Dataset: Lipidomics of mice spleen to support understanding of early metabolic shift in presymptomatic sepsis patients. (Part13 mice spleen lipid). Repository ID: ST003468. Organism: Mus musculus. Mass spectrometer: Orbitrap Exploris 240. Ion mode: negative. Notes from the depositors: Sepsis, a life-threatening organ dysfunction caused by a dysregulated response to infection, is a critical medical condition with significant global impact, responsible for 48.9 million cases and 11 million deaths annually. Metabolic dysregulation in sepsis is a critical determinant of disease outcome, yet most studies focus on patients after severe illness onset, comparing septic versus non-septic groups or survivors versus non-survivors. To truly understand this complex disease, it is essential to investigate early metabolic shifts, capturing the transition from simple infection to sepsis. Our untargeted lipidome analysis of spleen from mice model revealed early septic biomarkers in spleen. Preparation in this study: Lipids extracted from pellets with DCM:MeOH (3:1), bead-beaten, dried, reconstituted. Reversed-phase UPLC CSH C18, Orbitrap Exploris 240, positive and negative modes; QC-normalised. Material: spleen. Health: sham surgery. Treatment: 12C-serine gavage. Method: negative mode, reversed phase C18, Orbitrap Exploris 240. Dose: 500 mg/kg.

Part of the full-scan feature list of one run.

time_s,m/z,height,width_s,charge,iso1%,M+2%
571,879.143,2.8e5,8,1,39,-
572,202.079,1.2e6,14,-,-,-
572,953.122,5.5e5,10,1,86,-
572,667.141,3.7e5,10,1,55,41
573,970.108,2.3e6,14,1,79,-
573,921.150,1.8e6,8,1,83,79
573,997.096,1.8e6,14,-,-,-
573,962.078,1.2e6,12,1,60,60
573,875.145,1.2e6,10,1,79,73
573,1001.091,5.4e5,13,1,51,-
573,746.117,3.5e5,10,-,-,-
573,956.123,3.2e5,10,1,51,26
573,1043.178,2.4e5,10,1,94,-
573,1020.092,2.1e5,13,-,-,-
573,977.170,1.9e6,13,-,-,-
573,970.203,1.6e6,13,1,93,75
573,979.171,1.6e6,13,-,-,-
573,889.197,1.5e6,10,-,-,-
573,947.181,1.5e6,13,1,55,29
573,890.198,1.5e6,9,1,87,50
573,863.163,1.2e6,9,1,82,-
573,960.078,8.0e5,12,1,76,-
573,974.198,4.1e5,12,1,58,25
573,866.161,4.0e5,9,1,62,20
573,462.116,3.2e5,12,-,-,-
573,463.114,2.3e5,10,-,-,-
574,849.110,3.2e5,8,1,87,57
575,750.543,1.2e6,12,1,54,-
575,1022.092,2.5e5,14,-,-,-
576,998.094,2.1e6,14,1,68,44
576,996.095,1.9e6,14,-,-,-
576,978.173,1.7e6,13,-,-,-
576,981.227,9.0e5,10,1,95,88
576,595.100,8.2e5,12,-,-,-
576,596.101,5.3e5,12,-,-,-
576,1051.193,2.6e5,8,1,92,-
577,801.126,1.1e6,10,1,65,-
577,1072.110,4.9e5,8,1,65,57
577,1019.199,4.9e5,10,1,69,-
577,1080.144,4.5e5,10,1,96,83
577,774.544,4.2e5,9,-,-,-
577,597.099,3.6e5,12,1,39,18
577,1053.191,3.1e5,8,-,-,-
577,1034.081,3.0e5,25,1,69,-
577,1044.230,2.3e5,8,1,87,-
578,1070.115,4.2e5,9,1,98,-
578,1017.202,3.9e5,10,1,100,-
579,1095.219,4.9e5,10,1,100,105
579,1046.226,2.2e5,8,1,71,-
580,788.544,2.2e6,12,1,47,-
580,766.539,1.2e6,10,1,49,16
581,582.510,2.3e6,10,1,43,10
581,572.481,9.4e5,8,1,40,34
581,661.369,2.3e5,8,1,43,72
581,671.399,2.2e5,7,1,47,35
582,599.500,4.8e5,8,1,45,-
582,650.497,3.7e5,8,1,48,-
584,789.144,3.9e5,10,1,66,58
584,879.214,3.5e5,10,-,-,-
584,776.556,2.2e5,13,1,58,-
584,1013.089,1.1e6,9,1,102,91
584,743.139,1.0e6,12,1,70,55
584,877.214,4.7e5,11,-,-,-
584,493.242,3.5e5,44,-,-,-
584,1247.103,3.1e5,10,1,109,-
585,920.497,3.5e5,11,-,-,-
585,507.121,3.4e5,25,-,-,-
585,844.562,2.9e5,12,-,-,-
585,990.566,2.1e5,11,1,59,-
586,297.047,5.1e5,13,1,22,13
586,984.549,5.0e5,10,1,47,18
586,594.123,4.6e5,11,1,51,-
586,221.025,4.3e5,40,-,-,-
586,1017.087,4.1e5,8,1,49,17
586,967.187,3.9e5,24,1,80,75
586,1250.102,2.3e5,10,-,-,-
586,922.578,8.2e5,11,1,54,17
586,858.526,5.7e5,10,1,46,-
586,878.215,3.5e5,10,-,-,-
586,1050.150,2.9e5,11,1,93,76
586,1033.089,2.4e5,22,-,-,-
586,445.085,2.3e5,14,-,-,-
586,1131.133,2.2e5,12,-,-,-
587,997.077,6.0e5,11,-,-,-
587,995.075,5.9e5,12,-,-,-
588,593.122,7.5e5,12,-,-,-
588,1052.536,2.4e5,11,1,61,-
588,1041.124,5.5e5,15,1,91,56
590,830.591,2.0e6,14,1,53,15
590,977.152,7.3e5,10,1,78,74
590,992.074,6.1e5,9,1,90,80
590,1040.120,8.4e5,15,-,-,-
590,1056.044,7.8e5,10,1,91,-
590,1032.090,3.3e5,27,-,-,-
590,1108.024,2.3e5,10,1,56,45
591,963.119,2.0e6,9,1,80,71
592,1037.120,1.2e6,10,1,95,87
592,982.044,7.9e5,9,1,88,-
592,1048.012,1.5e6,10,1,67,60
592,1046.014,1.2e6,9,1,83,-
